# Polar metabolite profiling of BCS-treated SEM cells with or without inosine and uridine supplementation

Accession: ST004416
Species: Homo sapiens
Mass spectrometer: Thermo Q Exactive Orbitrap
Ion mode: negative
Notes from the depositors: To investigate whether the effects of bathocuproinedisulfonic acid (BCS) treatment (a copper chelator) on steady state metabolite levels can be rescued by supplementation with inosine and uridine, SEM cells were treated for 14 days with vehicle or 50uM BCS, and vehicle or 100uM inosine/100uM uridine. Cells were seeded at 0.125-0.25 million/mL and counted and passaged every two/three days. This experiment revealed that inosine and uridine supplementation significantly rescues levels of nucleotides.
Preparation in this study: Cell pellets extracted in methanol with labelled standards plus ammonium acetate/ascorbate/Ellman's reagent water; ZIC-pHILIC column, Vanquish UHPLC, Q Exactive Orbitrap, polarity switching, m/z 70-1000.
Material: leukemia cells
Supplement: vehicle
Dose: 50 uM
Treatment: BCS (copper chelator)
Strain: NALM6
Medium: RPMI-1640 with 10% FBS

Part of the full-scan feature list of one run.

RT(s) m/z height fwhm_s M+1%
262 256.974 6.6e6 94 -
262 394.923 3.8e6 30 -
262 395.015 3.8e6 5 -
263 257.981 3.2e9 101 14
263 229.987 2.8e8 102 -
263 200.018 2.8e7 93 -
263 245.982 1.2e7 90 -
263 154.986 1.2e7 21 -
263 274.980 9.3e6 101 -
263 226.009 6.2e6 83 -
263 225.997 4.0e6 91 -
263 155.977 2.4e6 13 -
264 306.985 5.6e8 98 -
264 193.009 1.1e7 102 -
264 278.984 4.4e6 18 -
264 228.997 3.3e6 62 -
265 790.941 6.3e8 66 -
265 153.998 2.8e8 94 7
265 87.885 3.0e7 16 -
265 174.985 2.4e7 89 -
265 228.979 6.0e6 82 -
265 152.986 3.1e6 18 -
265 259.963 2.2e6 14 -
266 397.964 4.2e7 85 -
266 213.992 1.8e7 95 -
266 230.982 9.4e6 101 -
266 321.985 4.1e6 17 -
267 124.000 6.3e6 35 -
267 395.007 4.5e6 68 -
267 88.108 2.7e6 37 -
267 215.988 1.9e6 28 -
267 176.018 1.7e6 9 -
269 87.883 9.4e6 14 -
269 258.095 7.7e6 10 -
269 261.974 5.4e6 83 -
269 197.481 3.7e6 17 -
269 139.024 2.7e6 72 -
269 258.011 2.4e6 5 -
270 792.939 1.5e8 64 31
270 307.989 7.3e7 97 -
270 106.997 6.2e6 9 -
270 795.939 5.6e6 25 -
271 394.761 5.6e6 17 -
271 277.996 4.7e6 33 -
271 197.978 3.4e6 18 -
272 394.965 2.9e9 100 17
272 98.743 6.1e6 99 -
273 110.992 5.6e7 22 -
273 217.987 1.4e7 87 -
273 398.967 7.4e6 26 -
273 106.997 5.7e6 5 -
273 395.178 5.7e6 15 -
273 134.008 3.7e6 89 -
273 261.990 3.2e6 18 -
273 173.008 3.0e6 64 -
273 168.047 2.7e6 63 -
273 155.977 2.6e6 14 -
273 258.024 2.0e6 9 -
273 139.031 1.9e6 31 -
274 791.944 2.2e8 67 -
274 87.885 2.8e7 12 -
274 139.991 2.6e7 24 -
274 87.997 8.9e6 63 -
274 88.107 3.6e6 39 -
274 257.936 2.2e6 16 -
274 259.963 1.9e6 22 -
274 197.007 1.7e6 8 -
276 794.938 1.8e7 48 -
276 395.000 7.4e6 99 -
276 307.004 3.7e6 26 -
276 262.983 3.4e6 30 -
277 350.975 1.6e8 101 -
277 110.992 5.7e7 13 -
277 153.994 1.5e7 35 20
277 199.983 9.1e6 95 -
277 301.011 5.6e6 90 -
277 94.996 4.9e6 18 -
277 112.988 3.7e6 67 -
277 395.015 3.5e6 6 -
277 258.999 2.8e6 24 -
277 164.019 2.3e6 14 -
277 218.991 2.2e6 10 -
277 141.986 1.7e6 16 -
278 231.983 2.6e7 100 -
278 154.986 1.1e7 17 -
278 258.091 8.2e6 8 -
278 395.172 6.0e6 10 -
278 394.923 3.8e6 10 -
278 584.977 2.9e6 10 -
279 106.997 5.5e6 10 -
279 394.756 3.7e6 26 -
279 198.003 3.7e6 85 -
279 229.016 2.3e6 18 -
279 241.974 2.0e6 72 -
280 247.977 1.8e6 14 -
281 152.986 2.8e6 16 -
282 130.089 3.7e6 6 -
282 258.088 3.2e6 10 -
282 138.982 2.2e6 18 -
284 257.955 2.9e6 8 -
285 137.106 1.8e6 10 -
286 130.089 7.0e6 13 -
287 94.981 1.7e6 18 -
288 395.015 1.9e6 21 -
288 791.017 1.7e6 60 -
289 422.996 5.4e6 13 26
289 379.007 4.7e6 13 -
292 110.992 2.6e7 25 -
292 427.940 2.2e6 45 -
294 257.955 1.9e6 9 -
296 492.932 2.7e6 14 -
297 257.950 1.8e6 10 -
300 258.089 2.4e6 16 -
302 394.762 2.0e6 14 -
303 506.947 2.9e6 31 -
304 139.991 9.2e6 6 -
305 594.978 4.2e6 77 31
307 122.992 1.7e7 16 -
308 106.997 2.1e6 21 -
311 181.993 2.5e6 42 -
314 395.995 1.7e6 73 -
316 89.024 1.2e7 38 -
316 87.885 8.0e6 6 -
319 110.992 1.6e7 18 -
319 139.991 8.5e6 13 -
319 394.751 2.3e6 9 -
320 89.024 1.2e7 27 -
320 257.869 2.5e6 9 -
322 87.885 1.1e7 13 -
322 87.997 3.4e6 32 -
324 139.991 6.2e6 8 -
330 177.041 2.6e6 24 -
332 129.021 9.3e6 9 -
334 153.993 3.8e6 24 -
334 112.990 3.4e6 8 -
334 394.754 2.5e6 9 -
337 87.885 7.7e6 8 -
337 87.884 2.5e6 12 -
338 289.037 1.9e6 22 -
339 129.021 1.7e7 8 6
339 416.947 1.9e6 99 26
339 275.013 1.8e6 53 -
340 99.009 6.9e6 25 7
340 85.029 2.8e6 22 -
340 145.016 2.7e6 20 -
340 102.020 2.1e6 24 -
341 143.000 9.4e6 12 6
341 812.923 3.6e6 101 -
341 153.994 2.8e6 36 19
341 394.750 2.1e6 6 -
344 129.021 1.6e7 21 -
344 112.990 6.1e6 17 -
344 190.037 4.0e6 29 -
345 233.031 6.2e6 45 -
345 111.010 5.1e6 27 8
346 173.010 1.1e7 40 9
346 139.991 3.5e6 17 -
347 143.000 8.6e6 16 -
348 87.885 6.5e6 16 -
360 128.037 8.0e6 10 -
360 114.057 5.2e6 22 -
360 362.993 2.3e6 48 20
362 87.885 5.6e6 13 -
363 128.037 1.1e7 9 7
364 364.991 5.3e6 10 16
364 75.009 5.1e6 5 -
364 323.062 2.7e6 14 -
366 275.041 3.8e6 10 10
366 275.022 3.3e6 10 -
368 394.755 2.0e6 16 20
369 99.009 3.0e6 7 -
372 586.993 1.0e7 24 23
372 303.036 2.0e6 32 -
374 122.992 6.9e6 16 9
377 261.061 2.9e7 28 12
377 390.037 7.0e6 16 -
377 180.068 3.0e6 16 8
378 191.021 3.6e7 29 7
378 391.033 2.7e7 17 13
378 383.047 8.9e6 15 16
378 461.074 2.7e6 31 -
379 129.021 2.6e7 38 6
379 105.020 1.6e7 13 3
379 305.032 1.2e7 15 12
379 171.031 5.7e6 29 -
379 304.036 3.0e6 16 -
380 219.032 4.3e6 12 -
380 128.037 2.5e6 35 -
380 190.095 2.1e6 16 -
384 147.031 4.2e6 18 -
385 206.031 4.8e6 24 8
386 406.043 4.0e6 23 17
386 409.043 3.9e6 42 21
389 323.062 3.9e6 29 14
391 89.024 2.3e6 54 -
394 87.009 1.8e6 8 -
395 138.987 4.0e6 13 -
397 130.016 5.3e6 29 6
398 190.037 6.4e6 63 6
405 87.009 1.9e6 13 -
406 147.031 5.8e6 34 -
406 395.063 1.7e6 9 13
408 195.052 8.6e6 17 7
409 367.069 3.7e6 15 12
411 339.074 3.5e6 10 11
411 245.043 3.2e6 14 8
412 103.004 2.9e7 6 -
412 308.066 1.8e6 15 -
413 337.058 6.8e6 21 14
413 309.063 6.6e6 15 12
414 336.061 1.8e6 19 -
415 165.041 2.3e7 17 6
416 320.998 3.1e6 16 -
416 211.002 2.3e6 15 -
416 75.009 2.0e6 8 -
418 279.053 5.4e7 17 9
418 278.057 1.4e7 17 -
418 316.991 3.2e6 16 13
419 163.026 1.9e8 20 6
419 135.031 1.9e8 17 5
419 103.004 5.2e7 8 3
419 263.058 1.8e6 22 11
420 307.048 9.2e7 21 10
420 306.052 2.4e7 21 -
420 341.018 2.2e6 16 13
420 369.013 1.9e6 17 17
421 335.043 7.6e7 23 11
421 334.047 1.9e7 23 -
421 327.057 5.6e6 16 -
421 355.052 3.0e6 27 -
422 173.010 1.0e7 29 7
422 87.009 1.7e6 16 -
426 174.042 3.0e6 34 9
427 181.073 4.8e6 20 9
431 94.981 3.3e6 53 -
433 129.021 9.3e6 17 -
434 365.993 1.2e7 24 17
436 115.005 4.5e6 7 -
437 309.046 6.9e6 30 -
437 144.008 2.4e6 25 -
440 381.048 2.3e6 34 13
441 351.038 2.7e6 16 12
442 99.009 2.5e6 12 8
444 87.009 4.1e6 16 -
445 363.038 7.1e6 39 -
445 362.041 1.9e6 37 -
445 317.032 1.7e6 23 -
448 249.025 2.4e6 47 12
449 87.009 6.6e6 5 -
450 345.027 2.4e6 21 -
451 71.014 2.8e6 11 -
453 291.036 1.3e7 11 10
453 664.119 1.8e6 15 27
454 337.041 4.4e6 20 15
454 99.009 4.1e6 7 -
454 71.014 3.5e6 5 -
454 182.989 2.8e6 16 -
456 145.015 7.5e8 20 5
456 87.009 8.5e6 10 -
456 180.992 7.2e6 18 -
456 242.080 4.1e6 16 8
456 214.997 3.9e6 16 -
456 292.072 3.9e6 18 12
458 391.032 3.6e6 28 -
458 145.020 3.5e6 22 -
458 231.051 3.0e6 13 13
458 323.062 2.9e6 25 16
458 145.062 2.0e6 11 -
459 129.021 2.3e7 22 -
459 115.005 2.3e7 21 5
459 96.970 5.5e6 20 -
459 99.009 5.4e6 13 5
459 311.062 3.9e6 10 11
459 161.010 3.1e6 24 -
459 215.033 3.0e6 24 -
459 175.017 2.7e6 9 -
459 192.024 2.3e6 30 -
459 98.967 2.2e6 26 -
459 210.983 2.1e6 15 -
460 195.052 2.6e6 11 -
460 383.047 1.9e6 10 15
460 144.970 1.7e6 8 -
460 145.063 1.7e6 7 -
461 165.041 1.4e8 9 5
461 143.000 1.3e7 13 4
461 208.986 6.1e6 13 -
463 226.997 4.3e7 14 7
463 339.074 2.2e7 9 10
463 365.053 1.1e7 15 12
463 337.058 1.1e7 16 9
463 309.063 7.1e6 15 11
463 338.078 5.8e6 9 -
463 175.018 3.3e6 10 -
463 364.057 3.1e6 13 -
463 336.062 2.9e6 16 -
463 319.048 2.8e6 39 -
463 308.067 2.0e6 14 -
464 349.058 5.0e6 23 13
469 265.056 3.4e6 17 12
471 168.014 4.9e6 10 -
471 255.992 2.1e6 12 11
472 139.986 2.3e6 17 -
474 331.072 4.2e6 45 -
475 435.078 2.6e6 17 18
476 662.103 2.0e6 12 29
477 169.015 4.1e6 13 10
477 151.005 1.7e6 10 -
480 145.063 1.8e7 9 5
480 245.030 4.5e6 15 11
480 347.043 3.0e6 15 15
482 375.038 1.4e7 10 12
482 393.048 2.6e6 11 -
483 71.014 2.3e6 7 -
486 101.025 4.5e6 20 -
486 119.036 3.2e6 15 -
486 607.938 2.1e6 14 35
486 361.047 1.8e6 7 -
487 124.009 7.4e7 16 2
487 300.039 3.1e7 16 10
487 249.022 2.5e6 9 -
487 322.022 2.4e6 22 -
488 87.009 2.4e7 8 4
488 175.045 2.5e6 7 -
489 175.013 6.9e6 11 -
490 175.017 3.2e7 13 -
490 175.052 4.3e6 6 -
490 175.001 4.2e6 25 -
491 175.038 6.3e6 11 -
491 126.005 3.1e6 15 -
491 131.036 1.7e6 30 -
492 175.014 1.0e7 23 -
492 175.010 4.3e6 13 -
494 174.018 1.3e7 34 -
494 360.046 7.9e6 41 -
494 71.014 5.1e6 11 -
495 175.026 4.6e9 16 7
495 115.005 1.2e8 30 4
495 113.026 7.6e6 33 -
495 85.029 3.2e6 18 -
497 87.009 3.0e7 11 -
497 352.060 2.0e7 29 -
497 213.982 8.1e6 72 -
497 155.000 2.6e6 13 -
497 83.014 1.8e6 41 -
498 175.032 2.2e7 31 -
498 169.993 2.6e6 63 -
498 211.002 2.2e6 33 -
499 359.043 5.3e7 41 -
499 358.046 1.4e7 40 -
499 99.009 4.4e6 45 -
499 253.002 2.4e6 23 -
502 373.039 1.1e7 33 -
502 178.033 4.9e6 28 -
502 86.001 3.2e6 31 -
502 198.991 3.2e6 50 -
502 375.003 2.3e6 25 -
503 175.019 6.8e7 17 8
503 175.018 4.3e7 19 12
503 174.964 1.5e7 30 -
503 176.021 2.9e6 25 -
504 175.085 9.3e6 18 -
504 112.989 4.3e6 40 -
505 351.057 1.3e8 30 -
505 87.009 2.7e7 5 -
505 353.062 4.1e6 29 23
506 127.005 1.2e7 33 -
506 85.029 2.5e6 24 -
507 175.020 1.2e8 3 -
507 176.036 3.8e6 9 -
508 87.009 2.1e7 16 -
510 197.987 3.5e7 63 -
510 175.041 3.8e6 24 -
511 146.047 5.0e7 13 5
511 534.122 6.2e6 11 -
511 175.039 5.2e6 29 -
512 277.056 5.9e6 38 11
513 128.037 8.7e6 14 7
513 155.000 3.4e6 30 -
514 214.049 2.6e6 14 -
514 305.051 1.9e6 18 -
514 321.046 1.9e6 17 -
515 175.089 6.6e6 13 -
515 406.009 4.7e6 14 18
515 182.010 3.6e6 54 -
515 174.967 2.6e6 7 -
515 408.059 2.4e6 11 -
516 138.021 3.1e6 24 -
516 229.977 2.6e6 15 -
520 367.052 2.1e7 47 15
520 573.031 2.4e6 11 -
520 174.042 2.1e6 14 -
520 71.014 1.8e6 15 -
523 503.054 5.0e7 15 20
523 153.998 2.7e7 17 -
523 506.058 8.8e6 14 18
523 307.065 3.6e6 15 12
525 304.061 2.1e7 15 12
527 675.072 2.0e6 10 27
528 347.039 4.5e7 14 10
529 171.008 6.2e7 13 3
